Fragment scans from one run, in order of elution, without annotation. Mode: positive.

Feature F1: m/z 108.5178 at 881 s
77.999[22],
80.935[39],
87.005[100],
89.948[20],
95.010[11],
96.011[33],
98.014[77],
98.948[22],
99.949[34],
100.937[19],
105.015[27]

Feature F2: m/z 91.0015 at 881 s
79.000[28],
79.996[6],
80.995[3],
87.006[2],
88.004[100],
88.025[3],
89.002[33]

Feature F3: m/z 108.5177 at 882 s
77.999[34],
80.932[22],
86.006[22],
86.873[8],
87.004[100],
87.096[4],
88.003[11],
96.009[42],
98.949[22],
100.943[8],
101.034[7]

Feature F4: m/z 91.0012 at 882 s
78.998[28],
79.018[15],
79.997[5],
83.995[9],
84.994[13],
87.005[7],
88.004[100],
88.028[7],
89.003[13]

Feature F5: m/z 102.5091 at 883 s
79.019[31],
81.995[11],
82.992[10],
84.043[4],
85.007[6],
86.996[14],
87.994[7],
88.024[100],
91.001[27],
92.000[17],
97.031[12],
97.132[3],
99.006[4],
100.005[7],
100.030[17]

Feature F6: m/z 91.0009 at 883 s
78.999[44],
80.000[14],
87.006[54],
88.004[100],
88.022[36],
89.002[9],
91.002[15]

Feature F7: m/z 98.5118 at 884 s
77.997[17],
79.110[4],
82.956[9],
82.994[28],
84.993[13],
86.009[19],
87.003[100],
88.003[19],
88.023[11],
88.953[8],
89.002[8],
96.009[92],
97.007[24]

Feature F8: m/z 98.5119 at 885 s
77.999[14],
81.961[8],
86.008[16],
87.004[100],
88.005[22],
89.941[4],
90.946[4],
96.009[10],
97.004[9]

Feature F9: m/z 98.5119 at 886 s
77.999[31],
86.005[8],
87.005[100],
88.003[7],
89.939[5],
90.009[9],
96.010[40],
97.010[15]

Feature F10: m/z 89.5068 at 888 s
77.998[27],
82.997[4],
86.006[11],
87.004[100],
88.006[3]

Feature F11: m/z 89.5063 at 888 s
77.000[4],
77.998[18],
82.996[7],
86.007[5],
87.004[100],
88.004[4]

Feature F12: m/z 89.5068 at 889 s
77.999[23],
78.996[3],
79.017[3],
82.997[5],
86.008[7],
87.004[100],
88.004[6]

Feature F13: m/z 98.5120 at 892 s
77.002[4],
77.996[9],
82.954[4],
87.005[100],
88.003[10],
89.967[6],
90.948[3],
95.010[6],
96.009[48],
97.004[8]

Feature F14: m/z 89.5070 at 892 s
77.000[2],
77.999[24],
82.997[8],
86.006[7],
87.004[100]

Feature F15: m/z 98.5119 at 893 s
77.997[23],
82.995[4],
86.012[6],
87.004[100],
88.002[7],
90.954[4],
94.011[7],
95.017[5],
96.009[32],
96.999[4]

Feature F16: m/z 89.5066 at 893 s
77.000[3],
77.999[25],
82.997[3],
86.007[9],
87.004[100]

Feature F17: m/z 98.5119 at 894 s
76.016[5],
77.003[11],
77.998[41],
78.999[6],
82.996[6],
86.008[4],
87.004[100],
88.006[7],
89.941[5],
90.006[4],
90.949[10],
92.001[6],
96.009[55],
96.040[7],
96.948[3],
97.008[5]

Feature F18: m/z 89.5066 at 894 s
77.998[26],
82.996[2],
86.007[6],
87.004[100],
88.006[3]

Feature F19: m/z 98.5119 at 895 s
78.000[24],
86.006[18],
87.005[100],
88.005[12],
90.946[4],
95.011[13],
96.009[70],
96.114[2],
97.007[6]

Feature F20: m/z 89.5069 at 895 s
77.999[34],
82.996[5],
86.006[8],
87.004[100]

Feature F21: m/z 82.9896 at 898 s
77.002[9],
77.999[100]

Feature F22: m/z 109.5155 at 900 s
77.002[5],
77.999[44],
81.921[2],
81.944[7],
82.998[18],
87.004[100],
87.110[4],
88.003[5],
89.004[4],
90.944[6],
96.009[20],
97.012[6],
97.954[11],
99.920[3],
99.948[39],
100.947[8]

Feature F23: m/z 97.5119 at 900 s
77.998[22],
78.999[3],
81.937[5],
81.998[2],
82.995[4],
84.072[2],
86.008[11],
87.005[100],
88.006[9],
90.948[6],
90.988[2],
96.010[17]

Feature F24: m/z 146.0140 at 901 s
90.901[4],
102.999[5],
120.935[4],
121.967[100],
123.964[26],
124.967[5],
131.961[45],
133.960[18]

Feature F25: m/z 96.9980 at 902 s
77.999[38],
86.008[25],
87.004[100],
90.947[19],
90.987[13]

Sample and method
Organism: Citrus sinensis
Instrument: maXis 4G
Strain: Valencia orange
Material: leaf
Extract: ethanol
Dataset: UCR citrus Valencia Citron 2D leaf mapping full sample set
